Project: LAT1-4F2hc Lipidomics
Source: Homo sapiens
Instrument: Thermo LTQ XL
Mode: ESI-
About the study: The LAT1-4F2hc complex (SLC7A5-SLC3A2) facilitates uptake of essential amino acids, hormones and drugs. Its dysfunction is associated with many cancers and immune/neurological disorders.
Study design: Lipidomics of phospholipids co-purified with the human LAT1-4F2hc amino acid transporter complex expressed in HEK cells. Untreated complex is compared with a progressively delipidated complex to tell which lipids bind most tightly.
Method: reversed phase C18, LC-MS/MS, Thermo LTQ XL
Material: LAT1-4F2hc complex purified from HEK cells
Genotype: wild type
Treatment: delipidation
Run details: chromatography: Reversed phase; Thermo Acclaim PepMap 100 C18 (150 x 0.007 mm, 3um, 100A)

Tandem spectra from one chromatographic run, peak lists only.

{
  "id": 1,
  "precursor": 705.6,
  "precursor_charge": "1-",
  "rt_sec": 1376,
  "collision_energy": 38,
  "mz": [315.2,367.8,439.1,442.2,445.0,469.0,515.2,541.2,545.2,551.2,553.3,556.8,567.5,569.1,585.2,590.9,597.4,624.6,637.0,644.6,645.8,659.0,664.9,666.1,668.5,669.5,670.1,672.1,677.0,683.2,684.6,686.0,686.8,687.6,688.5,689.9],
  "I": [8.3,5.1,7.6,4.9,4.5,5.7,5.3,9.7,7.0,16.1,7.5,8.3,7.5,14.1,4.6,6.0,4.2,7.3,7.4,12.9,11.5,13.0,9.5,6.3,100.0,65.0,8.6,5.2,7.0,6.6,37.7,17.2,4.4,11.3,6.3,7.2]
}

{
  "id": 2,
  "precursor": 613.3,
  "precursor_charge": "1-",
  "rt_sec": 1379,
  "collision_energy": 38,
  "mz": [567.3],
  "I": [100.0]
}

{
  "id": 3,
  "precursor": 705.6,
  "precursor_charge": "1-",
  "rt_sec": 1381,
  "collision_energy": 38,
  "mz": [426.1,441.0,492.5,500.8,521.2,537.1,541.1,542.0,561.1,576.8,580.3,580.9,590.9,596.9,598.6,615.2,620.9,625.7,642.7,645.0,647.9,657.2,660.0,661.2,662.2,664.7,666.1,668.5,669.5,672.2,683.9,685.0,686.0,687.1,688.3,691.3],
  "I": [9.1,7.6,6.9,5.8,5.1,6.7,6.5,6.0,5.8,5.1,7.0,14.1,7.8,9.3,5.7,5.5,8.1,5.4,13.5,21.5,5.9,5.0,11.2,9.2,11.1,14.6,7.7,100.0,59.5,9.9,7.6,24.6,20.8,20.3,10.9,9.7]
}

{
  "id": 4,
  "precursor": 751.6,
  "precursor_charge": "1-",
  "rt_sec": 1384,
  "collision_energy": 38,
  "mz": [375.0,429.3,439.8,465.2,567.0,607.1,615.5,622.2,636.9,641.0,644.9,646.9,659.0,663.0,664.1,671.8,683.0,687.0,690.8,691.5,692.9,705.2,707.0,707.8,710.9,712.0,714.8,727.7,730.6,731.7,732.9,733.5,734.4,736.6,742.3,743.3],
  "I": [10.0,11.4,13.4,9.0,24.1,30.4,25.1,11.8,21.4,12.2,14.7,10.0,10.0,9.0,10.6,14.9,21.6,26.7,20.6,22.0,11.1,51.6,20.7,17.7,10.4,16.7,13.6,22.1,100.0,43.3,9.7,9.7,19.5,79.1,21.5,17.4]
}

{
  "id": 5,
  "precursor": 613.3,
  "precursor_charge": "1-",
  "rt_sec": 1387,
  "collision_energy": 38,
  "mz": [567.3],
  "I": [100.0]
}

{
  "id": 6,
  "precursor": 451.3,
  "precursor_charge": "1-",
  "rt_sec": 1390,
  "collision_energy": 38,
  "mz": [405.2],
  "I": [100.0]
}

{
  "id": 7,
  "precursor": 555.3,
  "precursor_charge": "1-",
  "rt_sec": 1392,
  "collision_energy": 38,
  "mz": [509.2],
  "I": [100.0]
}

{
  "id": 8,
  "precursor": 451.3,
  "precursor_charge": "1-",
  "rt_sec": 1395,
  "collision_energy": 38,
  "mz": [405.2],
  "I": [100.0]
}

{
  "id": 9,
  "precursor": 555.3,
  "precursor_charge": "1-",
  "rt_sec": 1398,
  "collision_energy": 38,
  "mz": [509.2],
  "I": [100.0]
}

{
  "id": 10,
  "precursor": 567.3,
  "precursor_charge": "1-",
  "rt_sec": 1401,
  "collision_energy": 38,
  "mz": [405.2],
  "I": [100.0]
}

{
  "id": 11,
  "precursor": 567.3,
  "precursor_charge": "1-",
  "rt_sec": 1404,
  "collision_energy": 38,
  "mz": [405.2],
  "I": [100.0]
}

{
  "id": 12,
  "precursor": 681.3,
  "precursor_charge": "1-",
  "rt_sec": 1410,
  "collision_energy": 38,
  "mz": [567.2,613.0,634.6,635.3,660.8],
  "I": [4.5,6.6,29.9,100.0,4.2]
}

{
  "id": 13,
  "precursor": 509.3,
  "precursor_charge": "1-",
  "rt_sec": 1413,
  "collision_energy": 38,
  "mz": [161.0,179.0,347.1],
  "I": [11.9,22.1,100.0]
}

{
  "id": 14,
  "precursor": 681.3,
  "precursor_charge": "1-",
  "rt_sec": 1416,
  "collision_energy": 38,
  "mz": [613.1,635.0],
  "I": [7.1,100.0]
}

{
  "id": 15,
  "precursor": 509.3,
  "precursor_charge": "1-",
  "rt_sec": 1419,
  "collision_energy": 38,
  "mz": [161.0,179.0,347.1,489.0],
  "I": [11.2,19.7,100.0,4.7]
}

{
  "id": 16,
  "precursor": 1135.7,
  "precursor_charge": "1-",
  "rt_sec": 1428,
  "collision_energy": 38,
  "mz": [567.3],
  "I": [100.0]
}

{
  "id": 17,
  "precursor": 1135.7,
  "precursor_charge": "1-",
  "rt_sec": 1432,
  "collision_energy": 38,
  "mz": [567.2],
  "I": [100.0]
}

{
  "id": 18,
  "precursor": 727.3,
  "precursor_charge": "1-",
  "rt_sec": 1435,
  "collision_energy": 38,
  "mz": [213.1,377.2,426.1,444.8,446.0,451.1,499.2,544.0,562.9,567.2,568.6,582.8,588.9,594.9,603.1,610.4,620.0,622.9,627.0,633.2,642.0,667.1,670.2,680.5,681.4,682.3,683.3,684.4,686.6,690.1,696.0,699.0,706.3,707.1,708.3,709.2],
  "I": [11.1,11.5,13.1,11.7,16.9,9.7,10.4,13.6,20.2,15.6,9.9,10.7,12.7,10.1,12.7,30.4,15.7,14.5,12.0,46.5,12.8,22.5,11.2,17.3,12.4,100.0,46.1,30.6,41.6,14.5,10.2,21.7,10.9,47.0,21.7,29.7]
}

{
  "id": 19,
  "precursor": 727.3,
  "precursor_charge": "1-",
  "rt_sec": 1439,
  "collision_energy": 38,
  "mz": [215.0,348.3,385.5,404.3,443.9,445.1,474.7,541.0,563.2,567.4,568.3,569.2,576.6,582.8,601.1,613.2,621.0,633.2,650.4,663.1,667.0,674.8,679.8,681.7,682.5,683.1,684.0,686.9,691.3,697.2,705.0,707.0,708.3,709.1,710.2,712.2],
  "I": [15.3,9.9,17.3,12.2,9.3,11.2,13.6,11.1,25.3,9.8,13.4,11.5,20.7,12.1,21.5,16.7,8.9,44.2,9.8,35.6,39.0,10.7,9.7,69.2,100.0,65.6,24.7,9.8,29.8,18.3,26.9,47.2,24.6,8.7,9.3,25.9]
}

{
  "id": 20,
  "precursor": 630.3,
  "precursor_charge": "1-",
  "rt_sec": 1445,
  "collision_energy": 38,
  "mz": [266.9,287.1,345.6,359.8,402.0,407.0,413.8,458.0,465.9,474.0,487.3,509.1,512.1,541.4,542.9,561.0,561.7,567.2,570.2,571.3,573.0,583.7,584.5,585.7,586.6,590.0,591.0,601.4,609.0,610.1,611.1,612.3,613.8,620.9,621.9,630.2],
  "I": [15.0,23.5,12.0,25.9,11.2,31.6,15.4,13.7,16.8,21.6,22.8,11.5,21.5,18.9,15.0,15.9,12.7,19.5,64.2,19.9,12.2,11.4,29.8,31.3,15.9,22.9,22.0,23.5,12.8,45.9,100.0,62.2,24.3,19.3,25.3,22.4]
}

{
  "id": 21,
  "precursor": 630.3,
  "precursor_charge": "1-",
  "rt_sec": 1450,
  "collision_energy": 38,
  "mz": [342.3,399.5,413.1,427.0,443.2,447.2,467.1,468.5,481.0,483.9,485.8,501.3,508.2,516.0,527.1,528.1,543.2,550.0,559.7,567.1,568.2,569.9,571.2,574.5,583.8,585.4,586.3,590.0,594.2,596.4,598.0,609.9,610.8,612.3,613.2,615.4],
  "I": [12.7,20.9,10.9,11.0,9.0,24.5,9.3,15.0,13.1,12.0,30.1,8.2,10.5,13.2,16.6,8.8,11.7,14.2,12.7,8.5,11.8,34.6,14.8,11.5,10.4,19.2,16.2,30.1,35.4,10.3,8.7,50.9,26.8,100.0,11.6,15.9]
}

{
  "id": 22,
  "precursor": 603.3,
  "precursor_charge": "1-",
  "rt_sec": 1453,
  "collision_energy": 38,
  "mz": [567.3],
  "I": [100.0]
}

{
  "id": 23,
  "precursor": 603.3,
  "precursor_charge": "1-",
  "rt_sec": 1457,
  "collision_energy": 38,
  "mz": [567.3],
  "I": [100.0]
}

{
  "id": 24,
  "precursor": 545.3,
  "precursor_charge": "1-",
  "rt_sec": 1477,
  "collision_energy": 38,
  "mz": [509.2],
  "I": [100.0]
}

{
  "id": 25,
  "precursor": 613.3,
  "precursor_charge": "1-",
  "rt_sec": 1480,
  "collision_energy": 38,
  "mz": [567.3],
  "I": [100.0]
}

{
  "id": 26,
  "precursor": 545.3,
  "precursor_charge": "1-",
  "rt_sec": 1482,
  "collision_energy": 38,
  "mz": [509.2],
  "I": [100.0]
}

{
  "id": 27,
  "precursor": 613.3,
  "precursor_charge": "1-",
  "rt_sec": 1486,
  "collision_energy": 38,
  "mz": [567.3],
  "I": [100.0]
}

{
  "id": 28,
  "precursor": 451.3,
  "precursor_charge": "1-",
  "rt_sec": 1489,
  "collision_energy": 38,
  "mz": [405.2],
  "I": [100.0]
}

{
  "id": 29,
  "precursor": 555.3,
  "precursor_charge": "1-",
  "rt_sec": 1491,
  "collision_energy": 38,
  "mz": [509.2],
  "I": [100.0]
}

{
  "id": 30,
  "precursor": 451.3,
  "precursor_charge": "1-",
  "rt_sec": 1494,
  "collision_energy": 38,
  "mz": [405.2],
  "I": [100.0]
}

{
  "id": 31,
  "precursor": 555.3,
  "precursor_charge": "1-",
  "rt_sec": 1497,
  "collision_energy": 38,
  "mz": [509.2],
  "I": [100.0]
}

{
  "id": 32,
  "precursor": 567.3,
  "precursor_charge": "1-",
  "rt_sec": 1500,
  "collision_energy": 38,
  "mz": [405.2],
  "I": [100.0]
}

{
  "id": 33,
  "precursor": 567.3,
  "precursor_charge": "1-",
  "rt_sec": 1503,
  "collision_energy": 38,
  "mz": [405.2],
  "I": [100.0]
}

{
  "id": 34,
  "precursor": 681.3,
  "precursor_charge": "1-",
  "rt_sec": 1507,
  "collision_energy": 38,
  "mz": [613.0,635.0,661.0],
  "I": [6.5,100.0,4.1]
}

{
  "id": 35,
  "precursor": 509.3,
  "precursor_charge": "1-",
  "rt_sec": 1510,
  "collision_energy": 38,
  "mz": [161.0,179.1,347.2],
  "I": [11.9,15.3,100.0]
}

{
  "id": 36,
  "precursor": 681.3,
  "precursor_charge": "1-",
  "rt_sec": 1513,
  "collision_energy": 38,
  "mz": [613.1,635.1,660.9],
  "I": [11.4,100.0,4.4]
}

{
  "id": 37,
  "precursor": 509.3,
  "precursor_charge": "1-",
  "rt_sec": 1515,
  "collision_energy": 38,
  "mz": [161.0,179.0,347.2,488.9],
  "I": [11.3,21.7,100.0,4.2]
}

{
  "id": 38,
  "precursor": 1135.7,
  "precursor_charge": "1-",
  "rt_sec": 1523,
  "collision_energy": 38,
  "mz": [405.2,567.3],
  "I": [4.4,100.0]
}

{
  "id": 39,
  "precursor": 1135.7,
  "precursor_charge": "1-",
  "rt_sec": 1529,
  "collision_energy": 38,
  "mz": [567.3],
  "I": [100.0]
}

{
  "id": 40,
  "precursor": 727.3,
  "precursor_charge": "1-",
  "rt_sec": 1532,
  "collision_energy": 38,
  "mz": [281.3,462.5,511.2,542.8,551.1,557.0,560.7,564.0,568.0,601.0,602.6,605.3,607.2,633.1,640.3,641.0,643.2,648.3,655.1,659.0,663.0,667.1,680.5,681.6,682.3,683.3,684.2,686.8,688.5,694.7,696.7,706.9,707.9,708.8,710.1,717.7],
  "I": [10.7,6.2,6.0,13.2,6.9,6.8,7.8,7.2,30.7,10.9,20.4,6.6,8.4,14.3,5.6,5.7,13.3,7.8,6.3,5.7,8.9,14.9,100.0,37.8,25.3,26.4,7.6,16.0,13.0,11.8,6.3,46.2,6.4,23.8,9.3,6.0]
}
